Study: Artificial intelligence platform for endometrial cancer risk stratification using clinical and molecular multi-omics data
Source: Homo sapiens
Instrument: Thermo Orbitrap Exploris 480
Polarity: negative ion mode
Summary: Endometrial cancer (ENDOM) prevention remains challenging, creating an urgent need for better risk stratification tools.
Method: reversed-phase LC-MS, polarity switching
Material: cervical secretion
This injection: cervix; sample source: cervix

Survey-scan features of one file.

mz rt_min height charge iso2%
197.079 6.08 3.2e6 1 -
116.929 6.13 5.0e6 - -
116.929 6.19 5.0e6 - -
115.921 6.19 4.0e6 - -
419.258 6.22 7.9e6 1 4
146.966 6.27 6.0e6 - -
617.322 6.29 4.7e6 1 -
149.061 6.35 2.1e7 1 -
264.158 6.35 5.5e6 1 -
231.064 6.35 4.1e6 1 -
242.176 6.36 6.4e7 1 1
116.928 6.37 5.5e6 - -
115.921 6.37 4.6e6 - -
419.258 6.39 6.9e6 1 4
146.966 6.41 6.3e6 - -
385.093 6.47 6.3e6 1 4
413.200 6.47 3.4e6 1 -
236.096 6.48 9.9e6 1 4
115.921 6.48 4.4e6 - -
146.966 6.50 6.4e6 - -
292.228 6.53 3.2e6 1 -
329.233 6.54 5.9e6 1 3
481.153 6.54 4.8e6 1 5
448.307 6.59 4.4e6 1 5
239.092 6.60 4.9e7 1 1
195.103 6.60 1.3e7 1 -
261.074 6.60 8.4e6 1 2
115.921 6.60 5.1e6 - -
116.929 6.62 5.2e6 - -
401.187 6.63 3.6e6 1 4
209.155 6.64 4.4e6 1 -
146.966 6.65 6.9e6 - -
129.092 6.66 1.2e7 1 -
422.327 6.73 3.6e7 1 5
367.158 6.74 3.5e7 1 3
193.087 6.74 3.5e6 1 -
464.301 6.76 4.3e6 1 -
89.024 6.76 3.3e6 - -
374.244 6.77 4.1e8 1 3
141.017 6.77 1.9e7 1 1
434.266 6.77 1.3e7 1 4
116.928 6.77 6.7e6 - -
437.240 6.77 3.6e6 1 -
420.250 6.77 3.1e6 1 -
312.254 6.78 1.3e7 1 -
601.327 6.78 1.1e7 1 8
372.275 6.78 8.6e6 1 38
330.265 6.78 6.5e6 1 -
225.025 6.79 7.1e6 - -
251.114 6.79 6.5e6 - -
390.286 6.79 5.0e6 1 -
83.025 6.79 4.0e6 - -
241.056 6.79 3.1e6 - -
223.028 6.80 6.9e7 - -
239.059 6.80 2.7e7 - -
224.027 6.80 8.4e6 1 7
115.921 6.80 6.8e6 - -
240.058 6.80 3.8e6 1 -
121.029 6.84 3.5e6 - -
146.966 6.85 7.5e6 - -
252.073 6.85 4.0e6 1 9
369.174 6.88 3.3e6 1 4
165.092 6.90 4.4e6 1 -
211.134 6.97 3.1e7 1 1
167.144 6.97 6.8e6 1 -
270.207 6.98 3.2e6 1 -
143.108 6.99 1.1e7 1 -
391.285 7.00 3.6e6 1 -
397.205 7.02 6.3e6 1 4
167.108 7.02 3.1e6 1 -
328.167 7.07 5.1e6 1 -
369.174 7.08 1.3e7 1 7
146.966 7.08 9.3e6 - -
116.928 7.08 5.6e6 - -
473.218 7.10 1.8e7 1 5
143.108 7.10 1.2e7 - -
143.108 7.12 4.0e7 1 -
146.966 7.12 1.0e7 - -
115.921 7.12 7.0e6 - -
116.928 7.12 5.4e6 - -
225.111 7.12 4.7e6 1 -
277.181 7.12 4.1e6 1 -
293.176 7.14 3.5e7 1 2
236.105 7.15 8.3e6 1 -
221.155 7.15 6.3e6 1 -
121.029 7.15 3.3e6 - -
371.172 7.18 5.7e6 1 3
83.025 7.20 3.8e6 - -
448.307 7.28 2.2e7 1 5
146.966 7.30 9.6e6 - -
83.025 7.30 4.1e6 - -
267.124 7.32 8.2e6 1 -
342.228 7.33 4.5e6 1 3
305.223 7.35 5.3e6 1 -
83.025 7.35 4.3e6 - -
302.079 7.35 3.4e6 2 -
374.291 7.36 1.0e7 1 3
194.082 7.36 4.7e6 1 -
265.130 7.37 1.2e7 1 -
372.275 7.37 7.0e6 1 -
249.150 7.37 3.2e6 1 -
146.966 7.41 1.0e7 - -
374.291 7.46 1.5e7 1 3
448.307 7.46 5.8e6 1 5
115.921 7.47 8.6e6 - -
314.270 7.47 5.9e6 1 2
293.161 7.49 4.4e7 1 6
372.275 7.49 7.9e6 1 -
233.103 7.49 7.4e6 1 7
312.254 7.49 4.1e6 1 -
157.123 7.52 7.1e7 1 -
239.126 7.52 6.9e6 1 -
169.123 7.53 1.5e7 1 -
83.025 7.57 5.2e6 - -
313.078 7.58 4.6e6 1 14
91.022 7.58 4.0e6 - -
297.047 7.58 4.0e6 - -
277.181 7.59 2.1e8 1 2
299.163 7.59 1.2e7 1 -
359.184 7.59 5.4e6 1 -
205.160 7.59 3.5e6 1 -
381.166 7.59 3.2e6 1 -
100.934 7.60 1.8e7 - -
115.921 7.60 9.7e6 - -
279.197 7.60 3.5e6 1 -
116.928 7.61 6.9e6 - -
146.966 7.62 1.2e7 - -
83.025 7.65 4.5e6 - -
233.155 7.66 6.5e7 1 1
247.170 7.66 4.4e6 1 -
356.280 7.71 2.5e7 1 3
83.025 7.75 4.9e6 - -
391.285 7.76 4.6e6 1 5
294.244 7.81 2.1e7 1 2
121.029 7.81 3.3e6 - -
183.139 7.82 5.0e6 1 -
391.285 7.86 4.7e6 1 4
171.139 7.88 6.0e7 1 -
83.025 7.88 5.2e6 - -
253.142 7.88 3.4e6 1 -
356.280 7.89 3.3e7 1 3
100.934 7.89 2.5e7 - -
158.975 7.89 1.5e7 - -
115.921 7.89 1.5e7 - -
116.928 7.89 9.1e6 - -
354.265 7.89 9.0e6 1 -
269.212 7.90 3.3e6 1 -
429.301 7.92 9.0e6 1 -
271.228 7.96 3.8e6 1 -
279.233 7.97 3.4e6 1 -
294.244 7.99 9.7e6 1 -
484.364 7.99 3.9e6 1 6
221.155 8.01 4.5e6 1 -
295.228 8.02 5.3e6 1 2
311.223 8.03 5.3e6 1 2
343.228 8.08 3.2e6 1 -
250.145 8.09 4.6e7 1 1
146.966 8.09 1.3e7 - -
83.025 8.09 5.8e6 - -
165.041 8.11 7.2e6 1 7
146.966 8.14 1.2e7 - -
115.921 8.14 1.1e7 - -
83.025 8.14 5.8e6 - -
524.278 8.16 7.4e6 1 6
319.228 8.17 3.3e7 1 2
297.243 8.17 8.6e6 1 -
602.346 8.17 8.2e6 1 6
552.273 8.17 8.0e6 1 6
528.309 8.17 6.8e6 1 6
277.144 8.17 4.6e6 1 -
185.155 8.20 1.2e7 1 -
578.346 8.22 2.2e7 1 7
504.309 8.22 2.1e7 1 5
83.025 8.22 5.9e6 - -
378.241 8.22 5.5e6 1 -
581.321 8.22 3.1e6 1 10
121.029 8.23 3.4e6 - -
500.278 8.24 1.5e7 1 5
115.921 8.24 1.3e7 - -
116.928 8.24 7.8e6 - -
205.160 8.25 2.3e8 1 1
528.273 8.25 1.8e7 1 6
83.025 8.25 6.8e6 - -
277.166 8.29 3.2e8 1 6
146.966 8.29 1.3e7 - -
233.103 8.29 1.0e7 1 7
337.187 8.29 9.9e6 1 4
323.171 8.29 8.2e6 1 6
116.928 8.29 8.2e6 - -
115.921 8.30 1.3e7 - -
476.278 8.30 1.3e7 1 5
525.391 8.30 3.6e6 1 9
121.029 8.30 3.1e6 - -
504.273 8.31 9.6e6 1 5
295.228 8.31 5.2e6 1 -
297.243 8.32 8.3e6 1 -
223.170 8.33 7.5e6 1 -
281.248 8.35 6.1e6 1 -
293.179 8.37 1.2e7 1 4
83.025 8.40 7.0e6 - -
121.029 8.40 3.1e6 - -
115.921 8.41 1.2e7 - -
554.346 8.41 1.1e7 1 6
480.309 8.41 8.1e6 1 5
116.928 8.43 8.0e6 - -
301.166 8.45 4.0e7 1 5
100.934 8.45 2.4e7 - -
115.076 8.45 4.5e6 - -
361.187 8.45 3.1e6 1 -
213.186 8.48 5.3e6 - -
299.259 8.49 1.8e7 1 -
199.170 8.50 4.4e8 1 1
83.025 8.50 7.5e6 1 -
281.173 8.50 5.6e6 1 -
608.356 8.50 3.3e6 1 -
480.309 8.51 1.0e8 1 5
694.502 8.51 1.3e7 1 10
530.302 8.51 3.6e6 1 36
554.346 8.52 9.8e7 1 6
557.320 8.52 1.4e7 1 4
540.330 8.52 9.3e6 1 6
115.076 8.52 5.6e6 - -
1049.677 8.52 3.1e6 1 25
313.238 8.54 2.1e7 1 3
116.928 8.56 9.2e6 - -
249.186 8.56 6.1e6 1 -
265.148 8.57 4.5e8 1 5
100.934 8.57 2.8e7 - -
223.028 8.57 1.0e7 - -
83.025 8.57 9.0e6 - -
350.125 8.57 6.4e6 1 -
239.060 8.57 4.3e6 - -
580.362 8.59 2.3e7 1 7
506.325 8.59 2.1e7 1 6
363.185 8.59 2.0e7 1 10
381.195 8.59 1.4e7 1 -
101.934 8.59 3.2e6 - -
452.278 8.60 2.1e7 1 5
583.336 8.60 3.7e6 1 -
297.153 8.61 1.5e8 1 4
299.202 8.61 5.4e6 1 -
365.269 8.61 3.8e6 1 -
134.895 8.62 4.2e6 - -
225.186 8.65 8.9e6 1 -
840.575 8.65 4.5e6 1 -
506.289 8.66 1.7e7 1 5
243.196 8.66 4.6e6 1 10
478.294 8.67 3.1e7 1 -
695.311 8.69 4.8e6 1 10
115.921 8.70 1.6e7 - -
464.314 8.72 3.1e6 1 -
664.419 8.73 3.2e6 1 -
116.929 8.74 1.1e7 - -
115.076 8.74 7.2e6 - -
101.934 8.74 4.7e6 - -
121.029 8.74 3.4e6 - -
100.934 8.75 4.1e7 - -
115.921 8.75 2.0e7 - -
842.590 8.75 9.9e6 1 -
134.895 8.75 6.4e6 - -
251.202 8.76 6.9e6 1 -
213.186 8.77 3.9e7 1 -
301.217 8.80 9.7e6 1 -
309.174 8.81 1.5e8 1 -
768.554 8.81 4.3e6 - -
436.283 8.82 4.6e7 1 -
83.025 8.82 8.6e6 - -
415.322 8.84 4.9e6 1 -
83.025 8.85 9.5e6 - -
275.169 8.86 2.2e7 1 5
1068.729 8.86 4.0e6 1 33
311.168 8.87 4.8e8 1 4
277.217 8.87 9.2e7 1 2
462.299 8.87 1.3e7 1 -
544.268 8.87 8.8e6 1 6
183.012 8.87 4.4e6 1 -
115.921 8.89 2.0e7 - -
619.288 8.89 1.6e7 1 9
666.059 8.89 6.2e6 1 11
353.200 8.90 1.2e8 1 3
239.202 8.90 1.0e7 1 -
802.560 8.90 4.0e6 - -
121.029 8.90 3.6e6 - -
817.579 8.91 1.7e7 - -
582.377 8.91 3.5e6 1 -
529.305 8.91 3.4e6 1 -
397.226 8.92 3.3e7 1 4
485.279 8.92 6.7e6 1 -
297.243 8.92 3.4e6 1 -
421.226 8.93 1.6e7 1 4
441.252 8.93 1.4e7 1 3
514.386 8.94 5.9e6 1 -
327.233 8.95 9.7e7 1 3
283.243 8.95 3.3e6 - -
83.025 8.96 1.1e7 - -
595.289 8.96 7.8e6 1 7
816.575 8.97 3.6e7 - -
291.200 8.97 1.8e7 1 -
742.539 8.97 1.6e7 1 -
223.028 8.97 7.4e6 - -
819.548 8.97 6.4e6 1 16
818.582 8.97 4.9e6 - -
321.210 8.97 3.9e6 1 -
351.185 9.00 1.4e7 1 9
335.153 9.00 3.5e6 1 -
307.122 9.00 3.2e6 - -
582.377 9.01 3.0e7 1 7
508.341 9.01 3.0e7 1 5
307.228 9.01 8.3e6 1 -
585.352 9.01 5.7e6 1 8
568.362 9.01 3.3e6 1 -
227.201 9.02 7.6e8 1 1
301.217 9.02 1.1e7 1 -
115.076 9.02 8.4e6 1 -
101.934 9.02 6.2e6 - -
750.568 9.02 5.7e6 1 -
984.763 9.02 4.4e6 1 27
116.929 9.03 1.4e7 - -
674.183 9.04 3.6e6 1 -
271.228 9.05 4.0e7 1 -
303.233 9.06 4.0e8 1 2
507.273 9.07 5.3e6 1 -
457.236 9.07 3.6e6 1 -
480.309 9.08 6.0e7 1 4
321.220 9.08 8.8e6 1 -
337.184 9.08 3.5e6 1 -
722.512 9.09 4.5e7 1 13
116.929 9.09 2.6e7 - -
329.248 9.09 1.2e7 1 -
748.528 9.09 1.1e7 1 20
280.265 9.09 7.1e6 1 -
98.939 9.09 4.2e6 - -
621.304 9.09 4.2e6 1 -
284.268 9.09 3.3e6 - -
325.184 9.11 9.2e8 1 4
293.179 9.11 4.2e8 1 4
139.007 9.11 1.1e7 - -
183.012 9.11 5.5e6 - -
506.325 9.11 3.2e6 - -
253.217 9.12 1.2e8 1 1
115.921 9.12 3.8e7 - -
101.934 9.12 8.9e6 - -
485.282 9.14 1.1e8 1 6
279.233 9.16 1.2e9 1 2
1036.794 9.16 4.1e6 1 22
116.928 9.18 2.0e7 - -
287.249 9.18 1.5e7 1 -
269.212 9.19 1.2e7 1 -
101.934 9.19 8.0e6 - -
305.215 9.21 3.1e7 1 5
329.248 9.21 8.9e6 1 -
115.076 9.23 9.3e6 - -
845.565 9.23 4.3e6 1 -
241.217 9.24 3.0e8 1 1
305.248 9.26 4.9e7 1 3
83.025 9.26 1.8e7 - -
464.314 9.27 2.4e7 1 4
571.288 9.27 1.4e7 1 6
267.233 9.28 2.5e7 1 6
268.228 9.28 9.5e6 1 -
537.416 9.28 9.2e6 1 -
883.533 9.28 6.9e6 1 -
539.432 9.28 4.1e6 1 -
445.332 9.29 1.0e7 1 -
337.205 9.30 1.6e8 1 -
339.200 9.32 6.2e8 1 4
362.237 9.32 1.2e7 1 -
597.304 9.32 9.9e6 1 7
858.521 9.32 7.3e6 - -
183.012 9.32 3.2e6 - -
522.283 9.33 1.9e7 1 6
435.252 9.33 4.2e6 1 -
467.374 9.33 4.0e6 1 -
331.264 9.35 1.6e7 1 -
857.518 9.35 1.5e7 - -
303.200 9.36 1.0e7 1 6
381.231 9.37 8.1e7 1 3
473.282 9.38 1.1e8 1 5
115.921 9.38 4.3e7 - -
83.025 9.38 1.9e7 - -
557.336 9.38 5.0e6 1 -
388.253 9.38 5.0e6 1 -
539.432 9.38 4.9e6 1 -
447.348 9.38 3.1e6 1 -
425.258 9.39 4.2e7 1 4
469.284 9.39 2.0e7 1 -
513.310 9.39 9.4e6 1 -
509.288 9.40 6.4e6 1 -
771.517 9.40 3.7e6 1 -
346.242 9.41 2.0e7 1 5
373.253 9.41 1.2e7 1 -
342.247 9.41 7.6e6 1 -
399.268 9.41 3.9e6 - -
355.285 9.41 3.7e6 - -
319.231 9.43 2.2e7 1 -
113.926 9.43 3.4e6 - -
255.233 9.44 3.1e9 1 1
511.473 9.44 7.5e6 1 -
459.327 9.44 4.3e6 1 -
533.455 9.44 3.6e6 1 -
